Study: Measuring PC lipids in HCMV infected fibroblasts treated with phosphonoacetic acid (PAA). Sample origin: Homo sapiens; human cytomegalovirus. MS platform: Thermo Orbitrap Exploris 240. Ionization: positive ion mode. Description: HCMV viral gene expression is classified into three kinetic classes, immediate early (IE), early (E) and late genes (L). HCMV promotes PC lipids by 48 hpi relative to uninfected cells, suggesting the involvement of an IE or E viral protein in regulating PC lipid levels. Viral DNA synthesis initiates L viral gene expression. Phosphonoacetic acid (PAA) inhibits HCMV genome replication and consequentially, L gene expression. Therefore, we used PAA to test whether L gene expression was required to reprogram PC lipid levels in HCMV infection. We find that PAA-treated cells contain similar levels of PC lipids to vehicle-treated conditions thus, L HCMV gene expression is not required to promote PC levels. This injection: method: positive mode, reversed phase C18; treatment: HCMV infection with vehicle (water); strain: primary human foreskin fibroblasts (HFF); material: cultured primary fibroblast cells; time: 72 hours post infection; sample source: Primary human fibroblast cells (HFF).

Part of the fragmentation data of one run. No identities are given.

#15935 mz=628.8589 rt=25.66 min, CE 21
peak	Ion m/z	Abund %
1	79.1098	85
2	81.2677	81
3	97.4046	100
4	136.7837	90
5	173.3093	100
6	183.2695	93
7	333.4635	89

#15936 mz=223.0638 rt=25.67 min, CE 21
peak	Ion m/z	Abund %
1	183.0770	20
2	223.0633	100

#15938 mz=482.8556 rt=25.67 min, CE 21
peak	Ion m/z	Abund %
1	66.9646	82
2	80.9480	87
3	96.0211	76
4	108.0918	73
5	134.8368	85
6	184.7845	86
7	249.0291	84
8	311.9923	100

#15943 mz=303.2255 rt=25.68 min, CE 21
peak	Ion m/z	Abund %
1	54.9605	33
2	65.0224	33
3	102.1277	100
4	134.9600	35
5	256.1029	37

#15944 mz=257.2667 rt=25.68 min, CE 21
peak	Ion m/z	Abund %
1	68.9342	7
2	93.9884	8
3	190.9498	8
4	257.2666	100

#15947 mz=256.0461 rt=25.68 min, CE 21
peak	Ion m/z	Abund %
1	68.0380	8
2	80.0354	8
3	141.9303	8
4	194.0095	60
5	203.0859	55
6	256.0458	100

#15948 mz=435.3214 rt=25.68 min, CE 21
peak	Ion m/z	Abund %
1	50.8169	74
2	64.7176	87
3	66.9037	85
4	79.8645	92
5	84.1217	98
6	104.1710	100
7	342.1204	94
8	410.7426	81

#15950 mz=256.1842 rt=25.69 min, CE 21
peak	Ion m/z	Abund %
1	52.9453	2
2	79.0736	2
3	178.1022	2
4	194.0094	13
5	256.1842	100

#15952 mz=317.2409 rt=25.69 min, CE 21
peak	Ion m/z	Abund %
1	69.0263	26
2	102.1278	100
3	115.9638	26
4	157.9402	26
5	202.0898	39
6	299.1617	26

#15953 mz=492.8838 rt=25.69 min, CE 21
peak	Ion m/z	Abund %
1	86.9547	16
2	102.1276	100
3	128.0769	17
4	158.9644	38

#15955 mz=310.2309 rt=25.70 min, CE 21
peak	Ion m/z	Abund %
1	74.9156	16
2	87.0346	18
3	179.9853	16
4	202.0775	100
5	203.0832	19
6	207.1855	50
7	298.9160	18
8	310.2308	99

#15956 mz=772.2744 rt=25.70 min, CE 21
peak	Ion m/z	Abund %
1	202.0777	100
2	272.7708	20
3	276.9985	17
4	558.1218	19
5	772.2703	26

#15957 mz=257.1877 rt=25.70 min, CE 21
peak	Ion m/z	Abund %
1	50.0771	9
2	62.9793	10
3	76.0724	9
4	103.8508	10
5	151.1934	10
6	154.1060	8
7	202.0774	51
8	203.0828	9
9	221.0891	9
10	257.1877	100

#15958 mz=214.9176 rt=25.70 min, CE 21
peak	Ion m/z	Abund %
1	90.0216	18
2	154.1593	24
3	167.1218	19
4	197.7830	19
5	202.0774	100

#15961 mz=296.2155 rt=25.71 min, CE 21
peak	Ion m/z	Abund %
1	82.0349	7
2	90.9765	13
3	98.8536	6
4	125.1073	25
5	188.2292	8
6	202.0774	39
7	203.0818	7
8	207.1855	50
9	261.8488	7
10	296.2153	100

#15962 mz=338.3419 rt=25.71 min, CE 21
peak	Ion m/z	Abund %
1	77.2593	15
2	80.8099	15
3	87.0030	14
4	90.8182	17
5	121.2054	15
6	145.6185	15
7	154.7825	15
8	202.0778	84
9	338.3416	100

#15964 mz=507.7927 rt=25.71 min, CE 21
peak	Ion m/z	Abund %
1	57.8943	15
2	129.0977	15
3	184.1694	14
4	190.2175	16
5	201.7828	17
6	202.0772	100
7	364.3746	17
8	422.7477	17
9	489.8596	17

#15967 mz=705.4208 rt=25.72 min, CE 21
peak	Ion m/z	Abund %
1	93.0344	19
2	175.1045	17
3	202.0777	100
4	363.7775	18
5	372.9872	18
6	416.3716	17
7	452.3026	18
8	467.0488	19
9	475.8154	16

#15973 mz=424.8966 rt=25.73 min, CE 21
peak	Ion m/z	Abund %
1	53.9521	14
2	66.9569	14
3	94.8878	15
4	158.9644	62
5	202.0776	100
6	288.9206	16
7	291.9974	18
8	424.8978	38

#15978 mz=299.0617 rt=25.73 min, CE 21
peak	Ion m/z	Abund %
1	174.0639	17
2	202.0774	100
3	203.0830	25
4	299.0581	23

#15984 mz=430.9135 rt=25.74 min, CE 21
peak	Ion m/z	Abund %
1	51.3695	52
2	56.4553	42
3	59.5337	47
4	60.2238	41
5	63.6281	41
6	64.1028	44
7	64.9775	44
8	76.3316	49
9	90.6665	45
10	114.5716	43
11	158.9640	100
12	208.9533	61

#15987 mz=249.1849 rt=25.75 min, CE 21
peak	Ion m/z	Abund %
1	54.0099	15
2	67.9825	16
3	81.9729	16
4	116.8757	16
5	149.1362	18
6	218.2457	16
7	233.7307	15
8	249.1839	100

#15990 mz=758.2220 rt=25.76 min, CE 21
peak	Ion m/z	Abund %
1	149.0449	6
2	167.0550	5
3	221.0845	6
4	225.0436	4
5	239.0947	7
6	281.0515	12
7	299.0620	32
8	341.0185	6
9	355.0707	10
10	359.0291	16
11	415.0366	11
12	429.0900	12
13	434.9229	3
14	503.1071	8
15	628.2042	3
16	712.7962	3
17	758.2214	100

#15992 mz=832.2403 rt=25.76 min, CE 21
peak	Ion m/z	Abund %
1	86.9655	5
2	97.9941	5
3	98.9658	5
4	101.9022	6
5	118.8982	6
6	124.0265	6
7	162.8354	6
8	193.9883	7
9	221.0845	16
10	225.0435	6
11	229.9224	6
12	239.0957	8
13	281.0521	11
14	299.0619	27
15	355.0702	49
16	359.0285	8
17	429.0888	9
18	467.0541	7
19	489.0542	7
20	754.3344	6
21	832.2411	100

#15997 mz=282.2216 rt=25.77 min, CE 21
peak	Ion m/z	Abund %
1	57.8231	17
2	61.7806	19
3	79.7845	18
4	86.4513	22
5	88.6320	22
6	90.9768	22
7	123.7622	17
8	125.5833	15
9	128.5156	16
10	130.8049	16
11	146.4219	18
12	171.6384	16
13	203.0854	100
14	282.2219	75

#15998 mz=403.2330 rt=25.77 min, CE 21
peak	Ion m/z	Abund %
1	62.8249	98
2	89.6042	99
3	96.7870	99
4	144.0632	100
5	194.4246	97
6	308.7955	98
7	344.9427	99

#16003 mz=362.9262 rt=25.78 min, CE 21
peak	Ion m/z	Abund %
1	90.9767	48
2	158.9642	100
3	225.8340	24
4	362.9256	43

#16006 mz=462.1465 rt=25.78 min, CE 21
peak	Ion m/z	Abund %
1	67.0453	70
2	144.0820	67
3	162.0210	68
4	196.8848	72
5	409.6564	100

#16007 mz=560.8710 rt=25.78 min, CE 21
peak	Ion m/z	Abund %
1	71.9406	16
2	203.0851	100
3	316.7726	15

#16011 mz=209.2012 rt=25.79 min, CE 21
peak	Ion m/z	Abund %
1	53.8939	2
2	59.0461	2
3	189.8277	2
4	209.2011	100

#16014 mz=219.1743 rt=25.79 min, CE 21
peak	Ion m/z	Abund %
1	64.7479	6
2	66.1094	7
3	75.8087	5
4	80.2606	6
5	124.5897	5
6	142.5131	6
7	219.1744	100

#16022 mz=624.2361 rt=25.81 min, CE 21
peak	Ion m/z	Abund %
1	71.9532	16
2	203.0859	100
3	221.0835	16
4	239.0948	16
5	248.7321	16
6	295.1031	22
7	321.0590	15
8	369.1223	17
9	404.0571	20
10	504.6823	13
11	513.9408	15
12	558.9062	15
13	611.7808	15
14	620.3836	14
15	624.2363	42

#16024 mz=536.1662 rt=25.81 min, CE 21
peak	Ion m/z	Abund %
1	58.9620	37
2	75.0084	36
3	180.9914	39
4	202.0899	62
5	281.0485	43
6	505.4515	47
7	536.1651	100

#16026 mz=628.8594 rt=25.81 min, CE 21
peak	Ion m/z	Abund %
1	68.3952	78
2	81.6157	98
3	89.3156	84
4	296.8945	94
5	492.8867	100

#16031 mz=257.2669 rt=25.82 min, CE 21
peak	Ion m/z	Abund %
1	95.8620	7
2	195.0129	8
3	257.2668	100

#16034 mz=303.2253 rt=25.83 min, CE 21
peak	Ion m/z	Abund %
1	50.9767	44
2	51.0251	43
3	85.9022	42
4	102.1277	100
5	295.9676	48

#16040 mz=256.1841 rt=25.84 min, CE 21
peak	Ion m/z	Abund %
1	75.9214	2
2	85.9487	1
3	101.9528	2
4	144.0465	2
5	194.0093	14
6	207.1862	2
7	250.8963	1
8	256.1843	100

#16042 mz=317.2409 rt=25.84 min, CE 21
peak	Ion m/z	Abund %
1	102.1278	100
2	183.1218	25
3	210.1031	22
4	210.1183	26
5	222.9342	23
6	249.7399	22
7	257.1376	26
8	278.3165	23

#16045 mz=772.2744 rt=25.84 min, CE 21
peak	Ion m/z	Abund %
1	85.8908	37
2	256.2805	52
3	302.3049	37
4	342.2009	43
5	429.7276	43
6	430.4675	47
7	598.2674	43
8	772.2741	100

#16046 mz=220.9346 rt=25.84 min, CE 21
peak	Ion m/z	Abund %
1	64.0715	28
2	90.9767	100
3	98.8868	30
4	112.0154	27
5	165.0544	27
6	193.1225	29
7	220.9347	47

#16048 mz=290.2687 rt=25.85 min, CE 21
peak	Ion m/z	Abund %
1	56.9325	20
2	75.0351	21
3	98.0385	24
4	136.0378	21
5	174.1619	21
6	176.0723	22
7	290.2683	100

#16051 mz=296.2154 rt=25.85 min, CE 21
peak	Ion m/z	Abund %
1	58.9171	6
2	67.9272	7
3	90.9766	10
4	105.8722	6
5	107.9408	5
6	125.1072	15
7	203.0855	31
8	207.1855	51
9	213.2271	7
10	296.2154	100

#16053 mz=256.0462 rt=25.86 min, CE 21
peak	Ion m/z	Abund %
1	101.0296	8
2	194.0092	73
3	200.1826	9
4	203.0854	46
5	227.1518	8
6	256.0462	100

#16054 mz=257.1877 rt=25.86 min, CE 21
peak	Ion m/z	Abund %
1	55.5818	11
2	55.5835	16
3	57.3405	10
4	65.6076	13
5	66.3435	11
6	81.3322	12
7	91.8024	12
8	96.8373	10
9	160.2711	11
10	196.4545	12
11	202.2248	11
12	220.6064	10
13	257.1876	100

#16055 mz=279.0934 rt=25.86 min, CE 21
peak	Ion m/z	Abund %
1	57.0699	17
2	149.0232	100
3	167.0340	37
4	191.2051	13
5	223.0756	15
6	250.0962	13
7	279.0922	87

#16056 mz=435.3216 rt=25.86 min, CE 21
peak	Ion m/z	Abund %
1	72.0951	100
2	101.9947	89
3	290.0104	90
4	381.2254	90
5	406.0406	92

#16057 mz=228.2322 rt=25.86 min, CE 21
peak	Ion m/z	Abund %
1	89.1846	36
2	92.7469	33
3	104.2499	39
4	107.4054	31
5	172.4582	28
6	198.1856	100
7	212.2008	64

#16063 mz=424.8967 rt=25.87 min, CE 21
peak	Ion m/z	Abund %
1	70.0516	28
2	100.0522	25
3	158.9639	100
4	176.0759	25
5	194.0935	22
6	237.9395	24
7	288.9229	33
8	424.8973	89

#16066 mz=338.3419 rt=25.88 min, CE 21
peak	Ion m/z	Abund %
1	76.0307	17
2	85.9270	16
3	90.0076	15
4	135.9225	14
5	203.0857	100
6	209.9968	17
7	338.3409	79

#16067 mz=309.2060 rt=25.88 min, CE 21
peak	Ion m/z	Abund %
1	69.0896	51
2	74.7245	48
3	101.5269	47
4	102.6535	45
5	169.3209	50
6	201.6083	51
7	309.2060	100

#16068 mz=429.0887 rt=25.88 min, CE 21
peak	Ion m/z	Abund %
1	73.9992	18
2	129.9693	18
3	203.0853	100
4	213.2294	22
5	306.0453	23
6	312.3797	20
7	339.9372	20
8	359.0284	77
9	369.1446	23
10	414.0315	18
11	429.0891	86

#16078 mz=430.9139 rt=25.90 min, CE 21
peak	Ion m/z	Abund %
1	57.9025	18
2	98.9842	20
3	158.9640	30
4	203.0856	100

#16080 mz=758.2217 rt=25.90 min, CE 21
peak	Ion m/z	Abund %
1	86.0658	3
2	113.0432	2
3	149.0448	7
4	167.0555	4
5	221.0844	8
6	239.0948	5
7	265.8529	2
8	281.0515	11
9	299.0614	35
10	341.0184	4
11	355.0693	12
12	359.0287	15
13	415.0366	14
14	429.0872	15
15	503.1067	11
16	625.9281	3
17	758.2213	100

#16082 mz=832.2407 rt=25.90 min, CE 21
peak	Ion m/z	Abund %
1	96.9760	6
2	135.0862	5
3	149.0453	6
4	187.9322	5
5	221.0845	10
6	239.0950	13
7	259.0056	5
8	281.0517	11
9	299.0618	15
10	301.1246	6
11	341.0185	6
12	355.0701	65
13	359.0297	8
14	415.0339	13
15	429.0871	6
16	517.8439	5
17	778.1023	6
18	804.6595	7
19	832.2398	100

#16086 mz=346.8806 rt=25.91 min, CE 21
peak	Ion m/z	Abund %
1	80.9478	17
2	122.8987	15
3	137.0694	15
4	168.0792	20
5	202.0778	100
6	203.0852	24

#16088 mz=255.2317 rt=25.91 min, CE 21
peak	Ion m/z	Abund %
1	50.9402	16
2	51.9106	15
3	58.9544	17
4	61.9678	13
5	72.1060	14
6	194.0097	68
7	202.0779	100
8	255.2321	19

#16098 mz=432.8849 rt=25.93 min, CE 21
peak	Ion m/z	Abund %
1	84.8705	12
2	86.9441	13
3	98.9845	18
4	138.0888	13
5	179.8604	15
6	186.8203	14
7	202.0777	100
8	203.0841	12
9	432.8871	20

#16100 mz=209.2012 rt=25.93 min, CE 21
peak	Ion m/z	Abund %
1	48.9042	2
2	53.9887	2
3	66.0877	2
4	202.0777	13
5	203.0828	2
6	209.2011	100

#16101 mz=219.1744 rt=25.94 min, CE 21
peak	Ion m/z	Abund %
1	202.0774	41
2	203.0863	7
3	219.1743	100

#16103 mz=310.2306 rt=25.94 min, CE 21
peak	Ion m/z	Abund %
1	54.0713	14
2	98.9752	13
3	121.1566	14
4	125.1070	15
5	172.0170	15
6	202.0778	100
7	207.1859	32
8	310.2310	73

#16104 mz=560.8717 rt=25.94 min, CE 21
peak	Ion m/z	Abund %
1	153.1446	12
2	158.8132	12
3	158.9643	26
4	202.0775	100
5	203.0857	21
6	204.0498	12
7	504.0222	14

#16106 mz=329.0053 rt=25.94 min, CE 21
peak	Ion m/z	Abund %
1	98.9844	14
2	178.8479	12
3	202.0778	100
4	203.0845	21
5	324.3374	13

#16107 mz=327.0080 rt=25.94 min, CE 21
peak	Ion m/z	Abund %
1	143.8869	13
2	146.0787	12
3	167.9121	12
4	202.0775	100
5	203.0848	23
6	211.1158	13
7	255.8349	14
